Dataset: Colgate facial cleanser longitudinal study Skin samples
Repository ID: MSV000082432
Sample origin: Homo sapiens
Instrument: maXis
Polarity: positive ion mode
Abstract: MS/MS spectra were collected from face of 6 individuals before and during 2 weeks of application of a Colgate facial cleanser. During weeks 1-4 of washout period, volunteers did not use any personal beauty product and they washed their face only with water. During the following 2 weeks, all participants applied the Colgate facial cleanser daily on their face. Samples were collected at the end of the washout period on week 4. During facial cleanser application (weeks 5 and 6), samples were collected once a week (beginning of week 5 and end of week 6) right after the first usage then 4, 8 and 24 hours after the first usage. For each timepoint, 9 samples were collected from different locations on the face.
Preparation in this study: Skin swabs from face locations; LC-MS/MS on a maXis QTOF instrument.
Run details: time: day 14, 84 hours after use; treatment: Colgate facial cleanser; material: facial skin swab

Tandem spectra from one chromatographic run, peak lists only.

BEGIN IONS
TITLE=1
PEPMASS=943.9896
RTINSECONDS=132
265.0930 10
311.0610 7
321.0284 6
397.1560 7
419.1079 7
432.1530 9
437.4804 7
501.1549 9
594.8882 8
630.4348 11
739.5743 9
765.8137 10
941.2373 7
943.9915 100
END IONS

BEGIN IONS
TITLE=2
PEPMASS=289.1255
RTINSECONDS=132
128.0761 12
151.1478 8
177.0654 8
223.1085 5
234.9909 6
260.0636 6
267.0052 6
271.2250 7
289.1271 100
END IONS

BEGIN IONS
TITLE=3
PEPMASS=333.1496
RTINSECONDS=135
93.0659 13
101.0463 13
103.0519 12
137.0624 9
167.0688 25
188.0713 37
201.1256 11
205.0957 9
272.1175 12
279.0494 11
285.1199 17
285.1742 10
291.1266 9
333.1467 100
END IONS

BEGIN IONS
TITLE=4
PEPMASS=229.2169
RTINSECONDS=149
97.0628 16
111.1205 11
135.1181 12
168.0788 19
169.1181 13
172.1282 14
181.0537 14
181.1680 12
183.0981 11
192.1366 11
192.1757 12
210.1894 25
217.0715 11
229.2133 100
END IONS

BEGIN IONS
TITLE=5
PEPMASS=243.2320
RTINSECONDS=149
167.1356 18
181.1579 10
201.1846 23
201.8103 5
209.1462 21
224.2126 16
243.2287 100
END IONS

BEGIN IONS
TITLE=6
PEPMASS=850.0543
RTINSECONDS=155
236.9635 9
248.0800 9
269.1648 12
275.0891 9
388.9842 9
431.9734 8
451.9530 8
452.9577 10
515.9607 8
527.9270 8
808.0070 100
809.0044 39
809.9987 10
850.0478 70
END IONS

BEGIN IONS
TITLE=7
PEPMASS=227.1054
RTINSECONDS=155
98.9754 30
111.1145 28
113.0167 23
113.1281 22
125.0955 21
139.1080 16
177.0517 24
185.0349 21
191.1747 100
203.9883 20
209.0768 22
209.1460 14
209.1960 26
210.1877 27
END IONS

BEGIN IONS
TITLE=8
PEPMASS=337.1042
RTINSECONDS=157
103.0345 11
187.1358 11
249.1167 9
277.1538 14
278.2467 12
287.0780 12
299.0898 9
313.1392 11
314.1309 10
319.2683 8
331.2369 17
335.2949 4
337.1057 100
END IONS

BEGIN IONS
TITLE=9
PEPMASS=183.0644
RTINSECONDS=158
95.0472 18
113.9611 6
123.0394 36
123.1041 3
141.9527 10
155.0688 23
159.9661 9
183.0628 100
END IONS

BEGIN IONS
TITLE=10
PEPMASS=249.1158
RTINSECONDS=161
107.0869 5
133.1025 4
133.9627 4
135.1055 6
160.0572 6
178.0640 4
189.0529 9
203.0716 5
207.0575 5
207.2113 4
217.0932 4
227.1042 8
233.0759 10
249.1121 100
END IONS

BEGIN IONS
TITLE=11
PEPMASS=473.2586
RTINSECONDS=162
103.0384 99
133.0846 47
177.1115 18
191.0961 13
207.1424 17
221.1472 12
235.1209 16
239.1458 16
270.1734 12
297.1540 21
367.1948 17
428.2573 17
456.2441 18
473.2524 100
END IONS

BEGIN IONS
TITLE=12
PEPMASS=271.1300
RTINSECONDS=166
89.0601 30
95.0845 33
97.0990 30
109.1045 22
143.1043 17
189.0418 24
193.1192 22
205.0903 28
211.1979 41
229.2130 100
233.0691 31
247.2217 22
249.1161 29
251.0735 32
END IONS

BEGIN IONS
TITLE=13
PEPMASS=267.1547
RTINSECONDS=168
87.0484 9
101.0417 7
164.1221 6
185.9672 9
188.0846 8
203.0692 7
204.0793 16
231.1005 11
233.2281 7
245.0538 6
249.1115 100
250.1116 19
251.2275 9
267.1556 100
END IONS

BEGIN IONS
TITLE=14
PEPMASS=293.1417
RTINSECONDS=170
89.0603 30
135.1218 17
144.0772 23
189.0447 17
207.0527 50
215.1159 18
233.0666 46
245.1041 17
249.1230 24
251.0840 23
271.1368 24
277.0905 17
291.1534 18
293.1398 100
END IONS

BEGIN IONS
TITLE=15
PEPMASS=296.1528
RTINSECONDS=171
89.0598 100
117.0900 34
133.0851 70
156.1911 29
169.0566 41
177.1205 30
207.1397 30
219.1790 37
219.2086 35
237.0817 40
249.0772 34
257.2438 39
283.1862 35
296.1528 81
END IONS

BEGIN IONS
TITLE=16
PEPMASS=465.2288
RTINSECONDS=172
145.0505 5
158.9900 7
209.0751 5
220.1031 8
237.0522 6
240.1333 4
249.1115 5
259.1158 4
265.1589 5
281.1286 6
300.1854 4
303.0442 12
327.2274 5
465.2308 100
END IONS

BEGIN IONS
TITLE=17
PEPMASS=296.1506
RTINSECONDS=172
87.0431 38
95.0835 44
133.0838 100
139.0520 49
155.0988 46
157.1213 58
177.1188 76
182.1130 48
207.0952 36
221.1395 39
223.1423 41
250.0340 43
257.2505 63
277.1370 38
END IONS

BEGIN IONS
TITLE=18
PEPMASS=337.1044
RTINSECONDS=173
207.1040 5
223.2021 7
243.2279 6
244.1770 9
259.1246 4
303.1807 3
307.0793 5
311.1830 10
318.2010 7
321.1190 6
335.1402 4
337.1028 100
END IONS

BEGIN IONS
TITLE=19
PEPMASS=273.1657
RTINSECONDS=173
144.0737 98
145.9640 68
154.9450 100
201.8600 19
215.9934 61
221.1377 87
233.1442 69
237.1476 50
248.2253 84
255.1238 73
257.1550 61
257.2966 27
END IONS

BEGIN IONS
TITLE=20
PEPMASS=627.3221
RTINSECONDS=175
133.1332 4
134.0840 5
203.1015 3
207.1326 5
230.0816 5
245.0258 3
306.1663 4
355.0754 4
398.2204 4
516.2191 5
525.2731 4
569.3031 4
570.3110 10
627.3205 100
END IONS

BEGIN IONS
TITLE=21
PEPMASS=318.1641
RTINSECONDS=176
89.0436 25
89.0601 63
133.0850 87
137.0504 27
143.1107 24
164.1082 53
167.0852 26
177.1131 100
199.1375 25
209.0329 26
276.1028 20
278.0396 23
283.1739 24
318.1635 74
END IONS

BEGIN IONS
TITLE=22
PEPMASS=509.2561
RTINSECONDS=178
95.0437 2
181.0554 12
203.0338 2
267.1584 43
275.1567 2
293.1595 3
301.1350 3
325.0952 4
326.0928 2
329.8459 3
343.1056 3
460.1988 3
463.2425 4
509.2593 100
END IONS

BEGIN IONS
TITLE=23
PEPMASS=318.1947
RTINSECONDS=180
89.0588 79
90.0633 11
104.0405 7
111.0715 11
133.0857 100
159.0994 8
165.0549 12
171.1237 8
175.0992 11
177.1123 94
178.1137 18
221.1399 37
284.1744 8
297.1694 11
END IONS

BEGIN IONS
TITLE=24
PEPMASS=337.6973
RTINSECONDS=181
89.0585 28
122.0289 30
131.0651 48
133.0855 100
173.0950 41
178.0598 27
212.0429 36
225.0792 27
233.0675 56
255.0268 31
307.6777 28
314.1425 28
315.1538 33
329.1904 33
END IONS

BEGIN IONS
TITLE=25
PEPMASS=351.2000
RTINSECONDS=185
89.0621 61
133.0884 62
134.0893 29
175.0944 100
177.1028 58
217.1050 30
221.1369 28
232.1262 24
251.0162 24
251.0697 30
260.1257 32
265.1453 38
316.1558 26
349.1801 28
END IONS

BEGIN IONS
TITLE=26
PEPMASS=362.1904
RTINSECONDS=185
89.0586 36
91.0733 29
97.0381 19
99.0445 21
111.0787 29
133.0848 56
177.1083 92
209.0225 18
211.1310 19
221.1393 46
254.1371 18
263.0772 26
284.1631 30
362.1893 100
END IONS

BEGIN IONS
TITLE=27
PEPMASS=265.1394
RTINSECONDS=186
107.0844 12
113.0911 3
181.0865 13
190.0625 12
190.1234 19
205.0465 12
205.0923 14
217.0981 11
229.1285 12
249.1180 8
263.1854 6
265.1396 100
END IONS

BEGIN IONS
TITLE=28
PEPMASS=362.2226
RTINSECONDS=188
87.0365 4
89.0586 33
121.0986 5
131.0653 6
133.0845 100
134.0896 5
152.0897 6
155.0942 4
163.0769 5
177.1122 22
199.1264 6
239.1477 5
283.1675 5
299.1234 5
END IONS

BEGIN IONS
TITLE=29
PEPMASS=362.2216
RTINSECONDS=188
81.0591 12
89.0594 100
133.0832 87
163.0752 17
176.1125 12
177.1091 53
219.1255 8
221.1339 10
243.1206 9
243.1558 9
283.1683 9
309.2038 11
327.2058 11
328.2156 9
END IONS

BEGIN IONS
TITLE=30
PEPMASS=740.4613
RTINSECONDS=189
109.0609 31
133.0832 49
171.1062 78
175.0951 36
183.1261 30
195.1085 47
221.1303 37
239.1375 39
323.1986 38
359.2321 31
726.4385 31
737.4106 56
738.4281 35
740.4700 100
END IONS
